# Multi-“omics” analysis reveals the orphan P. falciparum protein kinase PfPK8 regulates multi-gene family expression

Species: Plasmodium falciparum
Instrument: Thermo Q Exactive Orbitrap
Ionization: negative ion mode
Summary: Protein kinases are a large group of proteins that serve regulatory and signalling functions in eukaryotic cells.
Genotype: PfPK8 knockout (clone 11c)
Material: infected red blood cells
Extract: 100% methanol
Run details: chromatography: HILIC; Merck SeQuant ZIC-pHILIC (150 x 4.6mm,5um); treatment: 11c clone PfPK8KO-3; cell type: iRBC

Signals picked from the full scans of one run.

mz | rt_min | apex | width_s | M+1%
506.729 | 26.96 | 5.6e4 | 21 | 36
914.511 | 26.96 | 5.1e4 | 5 | -
674.643 | 26.98 | 2.4e5 | 19 | -
574.686 | 26.98 | 2.4e5 | 18 | 37
612.642 | 26.98 | 2.0e5 | 19 | 20
160.938 | 26.98 | 1.4e5 | 7 | -
98.949 | 26.98 | 1.2e5 | 14 | -
378.770 | 26.98 | 8.8e4 | 8 | -
95.985 | 26.98 | 8.6e4 | 18 | -
174.924 | 26.98 | 6.7e4 | 15 | -
440.770 | 26.98 | 6.5e4 | 11 | -
212.942 | 26.98 | 5.8e4 | 13 | -
606.686 | 26.98 | 5.3e4 | 22 | -
656.665 | 26.98 | 5.2e4 | 18 | -
238.878 | 26.98 | 5.2e4 | 13 | -
294.852 | 26.98 | 5.0e4 | 15 | -
876.555 | 26.98 | 4.9e4 | 12 | -
516.683 | 26.98 | 4.7e4 | 17 | -
524.708 | 26.99 | 9.4e4 | 20 | -
256.870 | 26.99 | 9.3e4 | 14 | -
750.555 | 26.99 | 6.8e4 | 22 | -
160.927 | 26.99 | 6.3e4 | 14 | -
874.558 | 26.99 | 6.1e4 | 11 | -
776.598 | 26.99 | 5.9e4 | 18 | -
594.664 | 26.99 | 5.5e4 | 18 | -
526.706 | 26.99 | 5.0e4 | 14 | -
112.972 | 26.99 | 4.8e4 | 10 | -
838.599 | 26.99 | 4.7e4 | 17 | -
475.731 | 26.99 | 4.7e4 | 13 | -
160.964 | 27.01 | 2.7e5 | 5 | -
236.886 | 27.01 | 1.7e5 | 15 | -
498.774 | 27.01 | 1.4e5 | 15 | -
236.870 | 27.01 | 1.0e5 | 11 | -
154.929 | 27.01 | 8.6e4 | 7 | -
752.553 | 27.01 | 8.3e4 | 13 | -
91.022 | 27.01 | 7.6e4 | 77 | -
605.687 | 27.01 | 7.4e4 | 7 | -
154.899 | 27.01 | 4.7e4 | 12 | -
156.939 | 27.03 | 9.9e4 | 53 | -
836.600 | 27.03 | 7.0e4 | 14 | -
675.642 | 27.03 | 6.7e4 | 21 | -
154.902 | 27.03 | 6.3e4 | 8 | -
698.688 | 27.03 | 5.1e4 | 11 | -
724.622 | 27.03 | 4.5e4 | 11 | -
850.511 | 27.04 | 7.2e4 | 23 | -
239.863 | 27.04 | 4.9e4 | 14 | -
116.944 | 27.04 | 4.7e4 | 26 | -
593.664 | 27.06 | 4.8e4 | 6 | -
725.622 | 27.09 | 4.8e4 | 5 | -
116.951 | 27.15 | 2.1e5 | 4 | -
160.932 | 27.20 | 5.1e4 | 8 | -
112.979 | 27.22 | 1.0e5 | 7 | -
112.994 | 27.27 | 1.4e5 | 12 | -
112.975 | 27.27 | 1.1e5 | 8 | -
112.977 | 27.33 | 2.0e5 | 4 | -
480.737 | 27.33 | 4.6e4 | 16 | -
342.825 | 27.35 | 8.4e4 | 18 | -
398.792 | 27.37 | 4.7e4 | 14 | -
260.880 | 27.42 | 1.2e5 | 30 | -
89.024 | 27.46 | 2.0e5 | 17 | -
112.979 | 27.46 | 1.2e5 | 7 | -
91.022 | 27.48 | 6.6e4 | 13 | -
326.851 | 27.48 | 6.2e4 | 30 | -
238.888 | 27.50 | 5.8e4 | 34 | -
278.878 | 27.50 | 5.7e4 | 30 | 17
204.913 | 27.54 | 2.3e5 | 32 | 4
112.993 | 27.59 | 1.7e5 | 33 | -
222.913 | 27.59 | 4.9e4 | 28 | -
262.904 | 27.63 | 5.5e4 | 26 | -
112.977 | 27.69 | 1.9e5 | 8 | -
89.024 | 27.73 | 2.0e5 | 5 | -
140.966 | 27.73 | 6.7e4 | 27 | -
140.978 | 27.73 | 6.2e4 | 26 | -
112.994 | 27.75 | 1.6e5 | 7 | -
90.971 | 27.75 | 9.5e4 | 39 | -
244.906 | 27.75 | 8.3e4 | 27 | -
180.958 | 27.75 | 5.9e4 | 19 | 14
156.943 | 27.75 | 5.5e4 | 19 | -
184.968 | 27.77 | 7.5e4 | 27 | -
188.939 | 27.77 | 7.2e4 | 23 | -
122.968 | 27.80 | 7.3e4 | 32 | -
112.977 | 27.82 | 2.9e5 | 8 | -
221.082 | 27.82 | 2.4e5 | 15 | 16
98.967 | 27.84 | 6.9e4 | 14 | -
236.106 | 27.86 | 1.9e5 | 12 | 18
220.147 | 27.86 | 8.0e4 | 11 | -
242.176 | 27.86 | 4.9e4 | 9 | -
216.981 | 27.88 | 1.8e5 | 10 | 8
164.021 | 27.88 | 8.1e4 | 11 | -
207.139 | 27.88 | 5.6e4 | 17 | -
146.966 | 27.89 | 4.3e5 | 8 | -
107.987 | 27.89 | 1.2e5 | 16 | -
356.172 | 27.89 | 9.3e4 | 9 | 21
215.165 | 27.89 | 5.7e4 | 16 | 11
162.940 | 27.89 | 5.5e4 | 8 | -
293.141 | 27.89 | 4.7e4 | 11 | -
101.981 | 27.89 | 4.5e4 | 10 | -
171.984 | 27.91 | 5.9e4 | 13 | -
94.993 | 27.91 | 5.8e4 | 16 | -
135.045 | 27.91 | 4.8e4 | 66 | -
137.024 | 27.94 | 8.9e4 | 20 | -
151.040 | 27.94 | 7.6e4 | 17 | -
113.036 | 27.94 | 5.0e4 | 34 | -
96.970 | 27.96 | 2.5e5 | 41 | -
432.246 | 27.96 | 4.9e4 | 13 | 27
181.072 | 27.98 | 1.6e5 | 17 | 8
96.977 | 27.98 | 4.7e4 | 7 | -
95.980 | 28.00 | 5.8e4 | 16 | -
149.082 | 28.02 | 5.3e4 | 22 | -
94.993 | 28.05 | 8.2e4 | 13 | -
143.071 | 28.07 | 6.3e4 | 68 | -
88.040 | 28.08 | 4.6e4 | 64 | -
89.024 | 28.10 | 3.2e5 | 39 | -
112.999 | 28.10 | 1.3e5 | 14 | -
103.015 | 28.10 | 8.4e4 | 70 | -
168.050 | 28.10 | 6.8e4 | 13 | -
87.009 | 28.10 | 6.2e4 | 24 | -
145.051 | 28.10 | 5.6e4 | 71 | -
119.050 | 28.10 | 5.2e4 | 14 | -
185.082 | 28.10 | 5.2e4 | 18 | -
153.092 | 28.10 | 5.1e4 | 50 | -
242.140 | 28.10 | 4.9e4 | 15 | -
255.277 | 28.11 | 5.8e4 | 5 | -
154.087 | 28.11 | 5.1e4 | 32 | -
131.072 | 28.11 | 4.8e4 | 10 | -
112.996 | 28.13 | 2.8e5 | 6 | -
227.238 | 28.13 | 5.7e4 | 7 | -
255.197 | 28.14 | 1.5e5 | 4 | -
99.045 | 28.14 | 8.3e4 | 28 | -
370.234 | 28.14 | 8.0e4 | 6 | -
411.274 | 28.14 | 6.3e4 | 5 | -
201.113 | 28.14 | 6.0e4 | 8 | -
117.056 | 28.14 | 5.1e4 | 8 | -
144.067 | 28.16 | 7.6e4 | 76 | -
286.177 | 28.16 | 7.4e4 | 8 | -
340.260 | 28.16 | 6.7e4 | 7 | -
392.299 | 28.16 | 6.4e4 | 13 | -
157.087 | 28.16 | 6.3e4 | 73 | -
292.192 | 28.17 | 1.3e5 | 13 | -
309.218 | 28.17 | 8.9e4 | 7 | -
165.041 | 28.17 | 7.1e4 | 11 | -
495.323 | 28.19 | 3.4e5 | 15 | 37
219.175 | 28.19 | 1.0e5 | 7 | -
152.018 | 28.19 | 1.0e5 | 7 | -
114.990 | 28.19 | 9.6e4 | 21 | -
371.219 | 28.19 | 8.9e4 | 24 | -
184.134 | 28.19 | 7.8e4 | 4 | -
185.105 | 28.19 | 7.1e4 | 7 | -
223.145 | 28.19 | 6.9e4 | 13 | -
695.506 | 28.19 | 5.0e4 | 11 | -
143.108 | 28.21 | 2.4e5 | 38 | -
391.297 | 28.21 | 2.1e5 | 16 | -
524.359 | 28.21 | 1.5e5 | 6 | -
112.972 | 28.21 | 1.4e5 | 5 | -
775.471 | 28.21 | 1.2e5 | 7 | -
715.464 | 28.21 | 1.1e5 | 8 | -
225.170 | 28.21 | 9.9e4 | 11 | -
549.306 | 28.21 | 9.7e4 | 8 | -
215.013 | 28.21 | 9.7e4 | 5 | -
212.835 | 28.21 | 9.6e4 | 4 | -
283.240 | 28.22 | 4.3e5 | 19 | -
321.218 | 28.22 | 1.6e5 | 20 | -
241.192 | 28.24 | 1.6e5 | 12 | -
148.953 | 28.24 | 6.1e4 | 23 | -
383.230 | 28.24 | 5.4e4 | 9 | -
221.155 | 28.25 | 3.0e5 | 22 | -
235.121 | 28.25 | 3.0e5 | 19 | -
112.975 | 28.25 | 2.9e5 | 6 | -
762.482 | 28.25 | 1.5e5 | 8 | -
381.203 | 28.25 | 1.1e5 | 9 | -
288.157 | 28.27 | 1.4e5 | 15 | -
193.051 | 28.27 | 5.5e4 | 38 | -
233.155 | 28.29 | 2.2e5 | 23 | -
440.332 | 28.29 | 1.8e5 | 7 | -
114.056 | 28.29 | 1.2e5 | 7 | -
498.338 | 28.29 | 6.5e4 | 7 | -
863.566 | 28.30 | 1.7e5 | 10 | -
195.150 | 28.30 | 1.6e5 | 8 | -
465.308 | 28.30 | 1.6e5 | 11 | -
297.218 | 28.30 | 1.5e5 | 27 | -
256.265 | 28.30 | 1.2e5 | 9 | -
235.170 | 28.30 | 1.2e5 | 5 | -
327.229 | 28.30 | 1.1e5 | 30 | -
283.297 | 28.30 | 8.9e4 | 11 | -
229.156 | 28.32 | 3.7e5 | 14 | -
112.979 | 28.32 | 3.1e5 | 7 | -
185.155 | 28.32 | 2.8e5 | 18 | -
270.252 | 28.32 | 1.6e5 | 17 | -
789.548 | 28.32 | 1.4e5 | 7 | -
738.512 | 28.32 | 1.3e5 | 12 | -
255.135 | 28.32 | 1.2e5 | 10 | -
657.420 | 28.32 | 6.0e4 | 11 | -
246.150 | 28.32 | 5.7e4 | 17 | -
462.247 | 28.33 | 2.1e5 | 8 | -
207.150 | 28.33 | 2.0e5 | 9 | -
512.346 | 28.33 | 2.0e5 | 13 | -
368.227 | 28.33 | 1.7e5 | 10 | -
299.234 | 28.33 | 1.6e5 | 7 | -
185.105 | 28.33 | 6.9e4 | 10 | -
680.507 | 28.35 | 4.0e5 | 25 | -
